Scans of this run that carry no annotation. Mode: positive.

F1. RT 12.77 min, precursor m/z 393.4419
185.1244 <5> | 197.0831 <4> | 201.0778 <4> | 209.1421 <5> | 213.1288 <3> | 215.1330 <3> | 223.1945 <6> | 225.1268 <3> | 227.1492 <12> | 239.0985 <5> |
249.1338 <9> | 251.1005 <7> | 252.1321 <3> | 253.1373 <4> | 263.0834 <2> | 267.1163 <35> | 268.1172 <5> | 269.1532 <8> | 278.1780 <4> | 281.1899 <5> |
283.1236 <4> | 291.1762 <11> | 293.2009 <3> | 295.1235 <3> | 305.2095 <11> | 309.1541 <8> | 319.2208 <3> | 323.1917 <7> | 351.0905 <3> | 363.3214 <2> |
364.3262 <3> | 365.3055 <3> | 374.2606 <11> | 375.2667 <100> | 376.3082 <18> | 377.2860 <2>

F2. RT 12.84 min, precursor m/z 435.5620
157.0963 <14> | 161.1525 <11> | 179.1201 <20> | 195.1041 <18> | 197.1750 <23> | 209.2216 <15> | 221.1207 <10> | 237.0989 <10> | 249.1261 <26> | 251.1711 <98> |
252.1926 <14> | 263.1642 <25> | 265.1590 <16> | 275.1481 <14> | 277.1930 <91> | 278.1741 <23> | 279.2396 <10> | 291.2243 <17> | 305.2024 <12> | 317.2065 <11> |
331.2104 <14> | 333.2004 <19> | 341.1779 <15> | 365.2831 <16> | 375.2834 <11> | 377.2443 <13> | 389.1822 <18> | 391.2900 <15> | 393.2284 <50> | 394.2353 <14> |
395.2677 <11> | 399.2723 <28> | 405.2675 <77> | 406.3025 <31> | 417.2889 <100> | 418.2963 <21>

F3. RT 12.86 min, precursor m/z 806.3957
266.0685 <5> | 284.1069 <5> | 384.1537 <36> | 385.1368 <10> | 435.2919 <19> | 453.2979 <6> | 545.2183 <21> | 546.1892 <6> | 547.2132 <5> | 645.2692 <100> |
646.2756 <31> | 647.2045 <5> | 689.3713 <5> | 695.1667 <7> | 696.4417 <5> | 703.4509 <7> | 706.5071 <6> | 707.3051 <12> | 708.0090 <5> | 723.4260 <5> |
724.6893 <11> | 725.3541 <70> | 726.0538 <8> | 726.3236 <22> | 747.4966 <46> | 748.5082 <21> | 786.0362 <5> | 786.4655 <5> | 786.8474 <12> | 787.3112 <19> |
788.4243 <6> | 802.9003 <56> | 803.1875 <57> | 803.5002 <85> | 803.8560 <31> | 804.1767 <13>

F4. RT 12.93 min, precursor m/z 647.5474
194.8716 <6> | 235.0392 <11> | 237.0843 <4> | 273.0621 <9> | 291.0624 <17> | 329.1046 <19> | 330.3824 <4> | 333.1736 <4> | 347.1583 <16> | 348.1595 <6> |
367.2921 <3> | 375.2627 <6> | 376.2994 <4> | 385.2171 <36> | 386.1868 <12> | 391.2253 <4> | 399.2545 <3> | 403.1619 <5> | 441.2298 <100> | 442.3072 <26> |
443.2546 <6> | 465.4987 <3> | 475.3763 <3> | 535.2648 <9> | 591.3126 <58> | 592.3719 <30> | 593.3120 <3> | 601.2769 <3> | 602.0657 <3> | 603.5012 <3> |
623.0845 <3> | 627.4883 <4> | 629.3080 <7> | 630.3029 <3> | 631.3919 <5> | 645.4965 <10>

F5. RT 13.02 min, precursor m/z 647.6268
189.1920 <4> | 235.0569 <6> | 253.1440 <2> | 273.0097 <3> | 288.9720 <3> | 291.1348 <11> | 329.1508 <19> | 330.1103 <3> | 347.1663 <13> | 348.1417 <3> |
385.2149 <31> | 386.1644 <11> | 403.2520 <3> | 408.2066 <3> | 423.1808 <6> | 441.2627 <100> | 442.3105 <28> | 443.2113 <2> | 459.1909 <2> | 480.1638 <2> |
535.2698 <9> | 536.3564 <2> | 561.4045 <2> | 566.4601 <3> | 576.2356 <2> | 585.3169 <2> | 591.3029 <37> | 592.2969 <11> | 593.2789 <3> | 625.2725 <2> |
627.1250 <2> | 629.3228 <6> | 630.2028 <3> | 636.7313 <3> | 639.2715 <4> | 645.4053 <6>

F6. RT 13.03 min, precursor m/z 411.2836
125.0073 <3> | 147.1492 <2> | 173.1327 <6> | 174.0205 <3> | 175.1017 <5> | 191.0382 <21> | 192.0900 <3> | 199.1381 <3> | 201.0876 <6> | 213.0247 <6> |
215.0906 <10> | 231.0623 <5> | 241.1395 <3> | 245.0405 <2> | 249.0900 <3> | 250.1008 <2> | 253.2677 <2> | 265.0529 <3> | 267.1425 <11> | 268.0690 <3> |
268.9858 <2> | 281.1599 <3> | 283.1931 <8> | 285.1779 <3> | 295.2141 <2> | 299.2884 <3> | 309.2112 <4> | 312.3510 <4> | 323.0896 <3> | 367.2835 <2> |
375.2942 <3> | 383.2903 <3> | 391.2789 <7> | 392.2437 <3> | 393.2753 <100> | 394.3153 <33>

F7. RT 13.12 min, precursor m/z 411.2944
162.0198 <4> | 175.1658 <5> | 190.0800 <15> | 191.0807 <8> | 213.1704 <6> | 215.1408 <4> | 225.1930 <4> | 231.0903 <6> | 245.1314 <5> | 251.1344 <5> |
253.1416 <4> | 257.1701 <4> | 267.1738 <9> | 269.1747 <9> | 271.0819 <6> | 283.1195 <13> | 284.2433 <8> | 285.1724 <12> | 287.0856 <8> | 291.2133 <4> |
295.1601 <4> | 309.1801 <15> | 323.2108 <7> | 325.1732 <5> | 327.2119 <16> | 328.1965 <5> | 341.1565 <9> | 365.2750 <9> | 368.3828 <4> | 375.2573 <8> |
383.2924 <4> | 391.2378 <10> | 392.3079 <6> | 393.2600 <100> | 394.2625 <19> | 395.3821 <4>

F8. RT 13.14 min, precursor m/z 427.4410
225.0750 <9> | 231.0784 <7> | 239.2275 <14> | 240.1813 <9> | 243.0510 <12> | 253.2802 <28> | 254.1891 <8> | 255.1115 <15> | 257.1965 <11> | 283.1628 <15> |
284.1408 <9> | 285.1032 <24> | 303.1505 <16> | 309.1507 <7> | 311.1942 <8> | 313.2112 <8> | 325.2512 <12> | 339.1895 <15> | 343.1913 <11> | 357.2638 <8> |
367.2585 <8> | 369.1209 <7> | 380.2417 <7> | 381.2173 <12> | 382.2397 <8> | 383.2303 <8> | 384.3124 <7> | 391.2421 <25> | 392.2296 <8> | 393.1844 <11> |
397.4093 <12> | 399.3317 <13> | 408.2228 <29> | 409.2494 <100> | 410.2664 <49> | 411.2850 <17>

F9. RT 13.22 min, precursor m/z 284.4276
102.0835 <13> | 115.0823 <7> | 123.0852 <6> | 125.1363 <10> | 129.0794 <6> | 134.0841 <7> | 143.1769 <9> | 144.1469 <8> | 149.0755 <9> | 159.1043 <6> |
171.2230 <6> | 172.1838 <11> | 185.0745 <7> | 186.1974 <12> | 187.0510 <12> | 197.1596 <7> | 199.1750 <15> | 211.2092 <9> | 213.1759 <13> | 225.0603 <6> |
228.1779 <6> | 237.0318 <5> | 240.1552 <7> | 242.2055 <9> | 247.1952 <22> | 248.0227 <6> | 248.2990 <12> | 248.9845 <9> | 261.8257 <10> | 264.1396 <8> |
265.2307 <100> | 266.2511 <23> | 268.1353 <6>

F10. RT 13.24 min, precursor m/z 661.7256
321.2006 <3> | 351.1619 <4> | 353.0702 <2> | 380.3308 <100> | 381.2732 <28> | 382.3037 <3> | 425.2757 <2> | 439.3124 <4> | 454.2148 <2> | 487.5793 <2> |
489.2992 <6> | 495.2198 <13> | 505.8030 <3> | 507.4160 <3> | 509.3306 <2> | 516.6191 <3> | 523.0714 <2> | 529.2988 <2> | 543.3402 <2> | 551.2722 <32> |
559.3503 <3> | 575.5479 <2> | 582.5083 <2> | 607.2762 <31> | 615.2930 <2> | 617.2993 <4> | 626.2917 <2> | 627.3452 <3> | 633.9221 <2> | 640.7906 <2> |
642.2642 <4> | 643.3099 <8> | 644.3301 <3> | 645.3360 <3> | 655.3542 <3> | 659.4379 <14>

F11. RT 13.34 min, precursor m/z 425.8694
173.0746 <13> | 187.1851 <11> | 215.1313 <10> | 229.2705 <11> | 253.2937 <47> | 254.2605 <14> | 255.2132 <17> | 257.1577 <10> | 259.1868 <9> | 265.1714 <12> |
267.1642 <44> | 281.2255 <10> | 283.1775 <26> | 285.1065 <37> | 289.1906 <21> | 299.2211 <15> | 303.2115 <9> | 309.1690 <14> | 325.2244 <17> | 327.2372 <20> |
339.1373 <12> | 343.2117 <10> | 357.2123 <10> | 361.2368 <9> | 363.2321 <14> | 373.2918 <18> | 381.2712 <31> | 383.2626 <19> | 391.2950 <59> | 396.3973 <9> |
397.3438 <40> | 406.2990 <24> | 407.3003 <100> | 408.2253 <27> | 408.3899 <10> | 409.2868 <91>

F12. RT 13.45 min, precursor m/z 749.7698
341.2682 <4> | 351.0843 <4> | 566.7890 <7> | 567.3269 <21> | 567.8235 <74> | 568.2692 <100> | 568.8057 <76> | 569.3362 <6> | 569.8258 <15> | 570.2930 <11> |
571.1879 <6> | 595.8033 <6> | 668.5231 <4> | 699.2445 <6> | 709.2893 <20> | 719.3656 <3> | 732.4384 <4> | 747.6821 <5>

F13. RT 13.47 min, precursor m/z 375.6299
129.0799 <5> | 157.1198 <15> | 158.1073 <5> | 171.1748 <5> | 195.0985 <6> | 196.0859 <3> | 197.1785 <8> | 199.1290 <3> | 207.1582 <5> | 209.1477 <18> |
210.1111 <4> | 211.1287 <11> | 220.0681 <3> | 221.1363 <5> | 223.1261 <18> | 223.9994 <3> | 234.0153 <8> | 235.1320 <9> | 236.0252 <3> | 249.1470 <100> |
250.1060 <22> | 251.1133 <63> | 252.1670 <21> | 263.1274 <3> | 264.2368 <4> | 277.1635 <18> | 278.1922 <10> | 279.1232 <4> | 291.1677 <14> | 292.1506 <3> |
293.1283 <7> | 297.2580 <5> | 305.2593 <5> | 319.0607 <3> | 320.0902 <5> | 333.1825 <4>

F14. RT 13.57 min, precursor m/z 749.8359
341.2776 <2> | 405.7718 <1> | 407.2929 <2> | 477.1595 <1> | 566.5913 <2> | 566.8716 <1> | 567.7256 <10> | 568.2943 <13> | 568.7637 <2> | 569.2815 <4> |
570.3948 <3> | 577.3815 <1> | 593.2753 <1> | 600.3034 <1> | 607.5570 <1> | 636.2997 <3> | 648.4592 <1> | 660.2258 <1> | 670.4343 <2> | 674.5333 <1> |
684.9910 <2> | 702.4836 <2> | 709.2894 <100> | 710.8666 <1> | 712.2156 <1> | 721.3368 <2> | 729.4865 <2> | 730.3844 <2> | 731.3689 <2> | 731.5309 <1> |
732.6799 <2> | 736.6155 <2> | 737.3021 <1> | 747.0874 <1> | 747.3765 <6> | 747.6356 <7>

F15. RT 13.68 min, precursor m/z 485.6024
163.0850 <20> | 189.1469 <65> | 198.1158 <16> | 236.9905 <34> | 271.1157 <24> | 284.8849 <50> | 301.3033 <20> | 307.3033 <25> | 318.2407 <17> | 354.6782 <22> |
356.0845 <18> | 363.3967 <14> | 364.9913 <29> | 368.9593 <23> | 371.2410 <19> | 380.1782 <21> | 388.1464 <17> | 392.0841 <16> | 401.1469 <31> | 403.3043 <32> |
404.2720 <21> | 407.7841 <20> | 414.0843 <22> | 417.2407 <36> | 429.0528 <15> | 429.3076 <17> | 445.2722 <31> | 454.4594 <21> | 457.0851 <61> | 463.2409 <25> |
466.4594 <49> | 467.2486 <19> | 468.3035 <13> | 474.8029 <22> | 475.1818 <100> | 477.3965 <15>

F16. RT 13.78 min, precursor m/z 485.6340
268.2408 <23> | 271.1301 <84> | 275.0730 <23> | 277.1395 <23> | 312.0608 <25> | 313.1294 <33> | 325.1584 <22> | 329.1384 <38> | 331.0623 <23> | 333.1519 <64> |
341.0067 <30> | 342.1702 <24> | 343.1071 <52> | 345.1060 <24> | 355.2069 <27> | 359.1461 <41> | 361.1086 <53> | 362.1134 <37> | 387.0891 <100> | 389.0540 <24> |
413.1790 <22> | 415.1720 <24> | 429.2737 <39> | 439.2657 <70> | 443.2498 <24> | 444.3653 <23> | 446.3771 <23> | 455.1487 <34> | 456.2287 <22> | 459.4077 <71> |
466.2736 <89> | 467.1686 <35> | 467.7546 <23> | 468.0891 <26> | 468.4706 <54> | 469.1733 <49>

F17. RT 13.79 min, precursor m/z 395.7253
191.1598 <4> | 197.1393 <8> | 201.1638 <6> | 211.1186 <4> | 213.1380 <5> | 215.1340 <5> | 223.1355 <3> | 237.2058 <7> | 241.1681 <9> | 242.0599 <3> |
243.0426 <3> | 251.1767 <27> | 252.2013 <3> | 253.1892 <5> | 254.2072 <3> | 265.1659 <10> | 269.1709 <37> | 270.2812 <3> | 271.2408 <14> | 279.2597 <2> |
283.1936 <10> | 293.1825 <42> | 294.1941 <12> | 297.1340 <6> | 307.1862 <16> | 308.2303 <7> | 311.1882 <100> | 312.2101 <24> | 313.2229 <4> | 325.1747 <9> |
326.2041 <3> | 335.2515 <7> | 337.2709 <4> | 376.4642 <3> | 377.2673 <78> | 378.2164 <20>

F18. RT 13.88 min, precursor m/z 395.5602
183.0940 <4> | 197.1032 <4> | 199.1529 <3> | 201.0244 <4> | 211.1223 <6> | 213.1512 <4> | 215.2215 <3> | 227.1815 <5> | 229.0755 <4> | 237.1607 <5> |
241.1229 <7> | 247.2301 <3> | 251.1715 <22> | 252.1036 <4> | 253.1779 <6> | 255.2301 <4> | 265.2369 <3> | 269.1914 <28> | 270.2292 <3> | 271.1829 <11> |
283.1580 <7> | 293.1625 <39> | 294.2097 <5> | 297.1810 <4> | 299.1722 <3> | 307.2642 <12> | 308.2292 <5> | 309.1767 <4> | 311.1760 <100> | 312.2260 <18> |
325.2251 <15> | 335.2515 <6> | 337.2656 <9> | 376.3859 <5> | 377.2907 <84> | 378.3094 <16>

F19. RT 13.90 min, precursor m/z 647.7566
189.1277 <3> | 233.1064 <2> | 234.9810 <3> | 236.0320 <3> | 273.1055 <7> | 291.0909 <6> | 292.0812 <2> | 311.1714 <2> | 329.1456 <12> | 330.1522 <5> |
345.1166 <2> | 347.1651 <11> | 348.1756 <5> | 385.2018 <26> | 386.2043 <9> | 403.2280 <7> | 423.2023 <3> | 441.2520 <100> | 442.2516 <28> | 443.2455 <4> |
475.4016 <3> | 535.3429 <3> | 587.4203 <3> | 591.3093 <46> | 592.3605 <15> | 593.2803 <4> | 600.4272 <2> | 611.2766 <2> | 613.3259 <6> | 629.1464 <2> |
630.1946 <3> | 631.3757 <2> | 636.4357 <2> | 644.5558 <2> | 644.8226 <4> | 645.4456 <7>

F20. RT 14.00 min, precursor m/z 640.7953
233.0252 <3> | 255.2240 <4> | 279.1282 <3> | 283.2848 <100> | 284.2994 <18> | 311.3103 <5> | 361.2580 <3> | 363.1799 <5> | 377.2816 <3> | 379.1903 <3> |
389.2392 <4> | 422.4174 <4> | 424.2673 <3> | 444.5074 <3> | 453.2484 <3> | 461.2622 <4> | 465.2024 <4> | 479.3514 <5> | 487.2150 <3> | 497.2997 <9> |
499.2881 <4> | 519.2920 <8> | 539.2556 <3> | 539.7761 <3> | 554.3002 <4> | 583.2686 <5> | 595.4374 <3> | 598.7358 <3> | 610.0132 <3> | 614.6744 <3> |
617.1781 <3> | 621.2748 <7> | 622.3612 <6> | 623.3239 <8> | 626.1791 <4> | 638.3405 <3>

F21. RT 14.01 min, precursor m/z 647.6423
199.0856 <2> | 235.1119 <6> | 273.0786 <4> | 291.0774 <12> | 329.1201 <19> | 347.1825 <19> | 348.2031 <4> | 364.3633 <2> | 367.1678 <4> | 380.1136 <2> |
385.2136 <38> | 386.1861 <8> | 403.2603 <2> | 409.2502 <2> | 423.2209 <3> | 441.2789 <100> | 442.2664 <19> | 443.1934 <4> | 457.9072 <2> | 465.2977 <3> |
479.2422 <4> | 535.2914 <9> | 573.3408 <2> | 588.4781 <3> | 591.3264 <45> | 592.3185 <17> | 593.4060 <4> | 611.2485 <3> | 613.3407 <3> | 628.3777 <3> |
629.1516 <3> | 630.4324 <3> | 631.3157 <3> | 634.8670 <3> | 645.0717 <4> | 645.4651 <15>

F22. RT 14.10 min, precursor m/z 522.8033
236.2406 <2> | 269.8033 <1> | 270.3354 <83> | 272.3337 <3> | 295.1287 <2> | 296.3344 <6> | 298.3107 <100> | 299.2952 <19> | 300.2122 <2> | 374.1473 <2> |
434.3677 <1> | 440.1169 <1> | 461.1179 <2> | 464.4088 <2> | 475.3970 <1> | 483.5574 <1> | 503.3796 <3> | 504.3387 <2> | 506.3244 <3> | 507.4117 <2> |
521.1470 <1>

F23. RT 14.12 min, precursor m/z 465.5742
152.0529 <6> | 169.0225 <7> | 266.1861 <13> | 267.2698 <6> | 269.0854 <7> | 277.7717 <9> | 283.0836 <10> | 296.1155 <10> | 310.9781 <6> | 326.2723 <18> |
337.2134 <6> | 339.2102 <12> | 351.2379 <63> | 352.1348 <11> | 353.2428 <100> | 354.2477 <15> | 355.2153 <14> | 362.7049 <7> | 363.1217 <9> | 365.3636 <38> |
367.1386 <12> | 379.1469 <9> | 401.0892 <8> | 405.1211 <12> | 413.3968 <9> | 421.1863 <17> | 423.2431 <6> | 424.3971 <10> | 426.3657 <11> | 428.2717 <6> |
434.3419 <6> | 446.3245 <28> | 448.2864 <8> | 449.3315 <17> | 457.1826 <8> | 461.7407 <9>

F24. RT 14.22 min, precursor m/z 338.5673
107.1453 <3> | 122.1567 <3> | 125.0966 <5> | 128.1294 <5> | 135.1726 <8> | 137.1199 <6> | 139.1589 <3> | 149.1458 <11> | 151.0522 <2> | 163.1947 <8> |
164.1328 <3> | 167.1410 <7> | 177.1659 <5> | 179.2062 <2> | 184.1849 <4> | 191.1822 <7> | 192.1745 <3> | 198.2021 <3> | 205.1597 <6> | 207.2156 <3> |
209.1182 <5> | 212.1913 <3> | 219.1382 <3> | 226.2003 <5> | 233.2217 <4> | 240.1839 <6> | 247.2613 <3> | 254.1700 <4> | 261.3176 <4> | 268.1158 <2> |
279.3437 <2> | 282.2637 <3> | 303.2985 <86> | 304.3309 <22> | 321.2838 <100> | 322.2600 <22>

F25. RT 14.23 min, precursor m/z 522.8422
239.8977 <4> | 254.1999 <9> | 270.3193 <95> | 283.1526 <6> | 298.3452 <100> | 299.3417 <19> | 311.2691 <6> | 313.2383 <5> | 315.1466 <9> | 327.0853 <5> |
334.2309 <5> | 337.1018 <5> | 395.2235 <5> | 403.2929 <7> | 407.1945 <5> | 409.1588 <6> | 411.2752 <14> | 413.0500 <4> | 413.3445 <26> | 434.1167 <4> |
459.0332 <4> | 463.2590 <10> | 465.3889 <7> | 477.2037 <6> | 478.3062 <4> | 479.2617 <7> | 480.2540 <5> | 494.2318 <5> | 495.3640 <8> | 503.3855 <9> |
504.3523 <13> | 504.9852 <5> | 505.2115 <8> | 505.4400 <7> | 506.2909 <13> | 521.3291 <6>

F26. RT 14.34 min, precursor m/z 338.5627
109.1138 <5> | 114.1353 <3> | 123.1540 <6> | 125.1341 <10> | 135.1430 <11> | 137.1390 <5> | 139.1491 <3> | 149.1805 <10> | 150.8797 <3> | 153.1173 <3> |
156.1161 <3> | 163.2007 <7> | 170.1975 <3> | 177.1468 <8> | 184.1248 <3> | 191.1866 <8> | 192.1673 <2> | 193.1664 <3> | 198.1236 <3> | 205.1537 <7> |
207.2065 <3> | 212.1978 <3> | 219.1990 <4> | 223.1432 <2> | 226.1893 <3> | 233.2331 <5> | 237.2628 <2> | 240.2150 <7> | 247.2951 <3> | 254.2230 <6> |
268.1943 <4> | 282.3101 <3> | 303.2810 <89> | 304.2949 <20> | 321.2847 <100> | 322.2603 <16>

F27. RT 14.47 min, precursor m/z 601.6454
239.1004 <4> | 263.1939 <3> | 265.2739 <3> | 321.0848 <3> | 331.1664 <5> | 345.2179 <4> | 355.2000 <3> | 409.3009 <5> | 419.2923 <4> | 439.3552 <5> |
459.3023 <3> | 475.1877 <8> | 476.2366 <2> | 483.3329 <100> | 484.3795 <16> | 485.4754 <6> | 490.2578 <5> | 499.3151 <3> | 501.2514 <3> | 502.2556 <7> |
523.2957 <20> | 524.3716 <4> | 529.2626 <3> | 539.6604 <3> | 543.2711 <2> | 545.3844 <4> | 546.3945 <3> | 557.3528 <3> | 574.3138 <3> | 581.3701 <3> |
582.3729 <10> | 583.4154 <12> | 584.2782 <3> | 584.4803 <3> | 585.2714 <8> | 599.3775 <39>

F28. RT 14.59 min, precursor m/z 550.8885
171.1919 <4> | 227.1659 <10> | 237.1404 <6> | 253.1307 <4> | 295.2813 <5> | 298.3623 <100> | 299.3501 <26> | 313.3538 <4> | 317.0530 <5> | 343.1917 <6> |
349.2417 <4> | 377.1109 <5> | 393.1989 <6> | 395.1591 <4> | 406.4511 <5> | 419.1976 <4> | 437.2860 <5> | 439.3434 <37> | 449.2529 <4> | 461.3794 <7> |
463.4467 <5> | 464.3209 <7> | 465.2764 <8> | 487.1802 <5> | 503.3182 <4> | 505.3561 <7> | 516.3118 <6> | 523.4244 <4> | 531.3899 <18> | 532.2747 <4> |
533.2976 <7> | 534.4214 <11> | 534.9185 <6> | 535.1066 <8> | 535.3846 <12> | 549.2490 <10>

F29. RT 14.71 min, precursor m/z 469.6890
137.1707 <2> | 230.2093 <3> | 270.2445 <100> | 271.3290 <3> | 275.0532 <7> | 287.1469 <2> | 299.7406 <3> | 301.1343 <18> | 302.1466 <2> | 314.3034 <4> |
322.1780 <10> | 327.1745 <4> | 328.2093 <6> | 337.1780 <7> | 339.0826 <12> | 340.1782 <4> | 341.1156 <4> | 346.0871 <4> | 379.0536 <4> | 397.4281 <12> |
406.6791 <2> | 407.4008 <3> | 409.3027 <3> | 413.1155 <7> | 425.3344 <2> | 426.2410 <3> | 432.3344 <2> | 434.4378 <7> | 439.2722 <2> | 441.3659 <2> |
450.4054 <8> | 451.3434 <4> | 452.4547 <21> | 453.0553 <9> | 453.4625 <9> | 467.3030 <3>

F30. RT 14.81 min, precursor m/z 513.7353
187.0448 <28> | 190.1781 <22> | 198.0841 <24> | 202.9282 <24> | 228.1161 <42> | 233.1280 <29> | 255.1508 <24> | 276.1524 <37> | 284.2280 <21> | 297.2291 <29> |
298.2183 <29> | 305.1471 <19> | 312.2345 <25> | 327.1647 <33> | 345.2203 <24> | 348.2965 <22> | 355.2874 <22> | 395.2668 <20> | 398.2248 <100> | 399.1955 <32> |
411.4918 <20> | 446.3758 <22> | 450.2357 <24> | 453.3560 <27> | 455.4198 <24> | 457.3368 <51> | 457.6875 <21> | 466.4248 <23> | 468.3148 <23> | 471.2460 <20> |
472.8241 <36> | 485.3968 <20> | 495.2987 <65> | 496.3740 <34> | 497.2733 <35> | 511.3252 <74>

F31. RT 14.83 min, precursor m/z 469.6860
175.0234 <24> | 232.1075 <17> | 254.2433 <22> | 270.2365 <100> | 271.2888 <37> | 283.2563 <16> | 286.2003 <40> | 288.1203 <25> | 300.1820 <32> | 301.2212 <19> |
328.2196 <24> | 329.1768 <27> | 330.2629 <21> | 334.7119 <15> | 339.0715 <23> | 339.2961 <25> | 340.1710 <20> | 342.3000 <26> | 354.3657 <23> | 355.1278 <29> |
365.1357 <28> | 369.3707 <32> | 409.2863 <27> | 414.3154 <19> | 427.3275 <33> | 427.8410 <15> | 433.4280 <15> | 440.3579 <17> | 443.2169 <15> | 449.3257 <17> |
449.8645 <36> | 450.3307 <37> | 451.2577 <34> | 452.3112 <52> | 453.3366 <28> | 467.3202 <53>

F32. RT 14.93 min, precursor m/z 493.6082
165.1467 <3> | 243.1522 <3> | 253.2682 <4> | 254.9908 <3> | 267.0847 <3> | 271.3264 <3> | 273.0530 <7> | 314.2093 <4> | 323.2228 <3> | 327.2377 <14> |
332.2728 <5> | 337.1614 <4> | 347.3309 <4> | 348.9059 <3> | 349.2121 <35> | 350.2620 <13> | 352.2057 <3> | 378.6506 <5> | 379.2537 <43> | 380.2035 <14> |
381.2614 <100> | 382.2617 <20> | 393.3059 <4> | 414.2372 <3> | 422.0220 <4> | 434.2341 <4> | 435.2550 <4> | 447.2679 <4> | 464.5184 <3> | 465.4917 <18> |
474.3317 <4> | 475.1608 <12> | 476.4090 <10> | 488.2508 <4> | 489.4168 <8> | 490.3106 <5>

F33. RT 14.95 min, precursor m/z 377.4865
127.9895 <3> | 129.0648 <10> | 142.0804 <11> | 143.1017 <6> | 145.0864 <3> | 155.1303 <8> | 157.1087 <48> | 159.1315 <87> | 160.1143 <11> | 167.1156 <4> |
171.1011 <100> | 172.0956 <13> | 173.1165 <6> | 183.1577 <12> | 184.8162 <3> | 185.1446 <13> | 186.2264 <3> | 195.0526 <3> | 197.1268 <34> | 198.1190 <3> |
199.1285 <8> | 209.2044 <10> | 211.1001 <15> | 251.1326 <28> | 252.1491 <3> | 253.1291 <24> | 254.1946 <7> | 265.1708 <5> | 279.1496 <4> | 280.0912 <3> |
293.2050 <7> | 294.1516 <3> | 307.1172 <3> | 359.0158 <4> | 359.3676 <3> | 360.2399 <5>

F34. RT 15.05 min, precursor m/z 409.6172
121.1470 <9> | 134.1459 <8> | 162.1308 <17> | 173.1275 <8> | 185.9288 <7> | 190.0711 <62> | 191.0167 <10> | 213.1156 <7> | 267.1591 <11> | 271.0844 <7> |
279.1852 <7> | 283.1563 <87> | 284.1459 <12> | 288.9877 <32> | 299.1161 <7> | 321.1757 <10> | 331.1780 <9> | 335.2242 <100> | 336.2552 <17> | 339.0528 <7> |
360.3655 <7> | 363.3345 <10> | 368.4373 <9> | 373.2846 <7> | 375.3656 <12> | 376.2944 <9> | 377.3117 <8> | 380.3968 <15> | 382.3076 <16> | 389.7100 <13> |
390.2078 <25> | 390.2837 <7> | 390.8022 <7> | 391.2578 <44> | 392.2673 <30> | 393.2646 <30>

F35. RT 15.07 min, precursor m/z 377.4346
110.1385 <12> | 155.0777 <5> | 157.1791 <7> | 159.1218 <7> | 171.1636 <5> | 183.1068 <13> | 185.1720 <5> | 195.1239 <8> | 197.1272 <9> | 199.1503 <6> |
209.0790 <11> | 211.1682 <9> | 213.2032 <7> | 223.1696 <12> | 225.1185 <5> | 227.1809 <7> | 237.1280 <9> | 239.1616 <8> | 249.1418 <11> | 250.1239 <5> |
251.1787 <58> | 252.1437 <15> | 253.1621 <25> | 254.2682 <5> | 265.1392 <6> | 269.2388 <7> | 279.1654 <8> | 283.2408 <11> | 293.1884 <100> | 294.1972 <16> |
297.1481 <11> | 307.1964 <27> | 308.1819 <5> | 321.2823 <5> | 335.2128 <6> | 355.1214 <4>

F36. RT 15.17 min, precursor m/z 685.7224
272.3395 <1> | 331.1786 <2> | 334.6782 <1> | 401.2093 <2> | 496.2721 <2> | 513.3903 <2> | 513.6833 <1> | 521.2599 <1> | 531.2283 <2> | 548.8346 <2> |
549.4908 <3> | 557.3833 <2> | 574.2480 <3> | 582.7418 <2> | 601.3983 <1> | 612.3301 <2> | 623.3030 <2> | 624.4935 <1> | 649.2722 <1> | 661.9906 <2> |
663.3794 <2> | 667.3839 <2> | 667.5867 <4> | 671.4982 <3> | 678.2501 <2> | 678.7006 <3> | 679.3130 <2> | 680.4524 <3> | 681.1817 <100> | 681.4108 <30> |
681.6289 <10> | 681.9003 <4> | 682.3120 <5> | 682.7979 <2> | 683.1225 <2> | 683.3322 <4>

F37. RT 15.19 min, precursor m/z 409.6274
134.1619 <10> | 135.1274 <4> | 162.0910 <28> | 171.0039 <3> | 173.1711 <3> | 186.1427 <3> | 188.1519 <3> | 190.0609 <57> | 191.0646 <3> | 217.0906 <4> |
240.2746 <5> | 241.1519 <7> | 243.1165 <3> | 247.0462 <3> | 255.2024 <3> | 265.0434 <3> | 269.0538 <3> | 279.1299 <3> | 281.2487 <4> | 283.1418 <100> |
284.1645 <16> | 285.1843 <8> | 287.0537 <8> | 288.1489 <6> | 288.7798 <4> | 289.0338 <19> | 296.1646 <29> | 297.1164 <12> | 298.1769 <25> | 299.2243 <3> |
314.3171 <3> | 325.2571 <3> | 335.3126 <9> | 391.2108 <14> | 392.2698 <6> | 393.2968 <5>

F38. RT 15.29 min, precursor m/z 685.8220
409.3675 <26> | 513.2094 <38> | 515.3036 <9> | 540.7413 <100> | 619.1473 <26>

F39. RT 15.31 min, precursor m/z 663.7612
495.2489 <17> | 496.2644 <4> | 497.2507 <1> | 551.2969 <64> | 552.2838 <21> | 552.8082 <2> | 553.1177 <3> | 553.3256 <3> | 606.6813 <1> | 607.3043 <100> |
608.2974 <42> | 609.2467 <6>

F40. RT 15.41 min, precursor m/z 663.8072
495.2175 <14> | 496.2730 <4> | 551.2704 <62> | 552.2668 <24> | 553.3221 <6> | 607.3209 <100> | 608.2783 <38> | 609.2714 <5> | 659.3640 <2>

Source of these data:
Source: Fungi
Mass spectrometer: amaZon X
Preparation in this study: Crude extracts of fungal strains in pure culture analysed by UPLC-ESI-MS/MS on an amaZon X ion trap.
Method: UPLC-ESI-MS/MS, amaZon X
Setting: root endosphere isolate
Material: crude extract of pure fungal culture
Title: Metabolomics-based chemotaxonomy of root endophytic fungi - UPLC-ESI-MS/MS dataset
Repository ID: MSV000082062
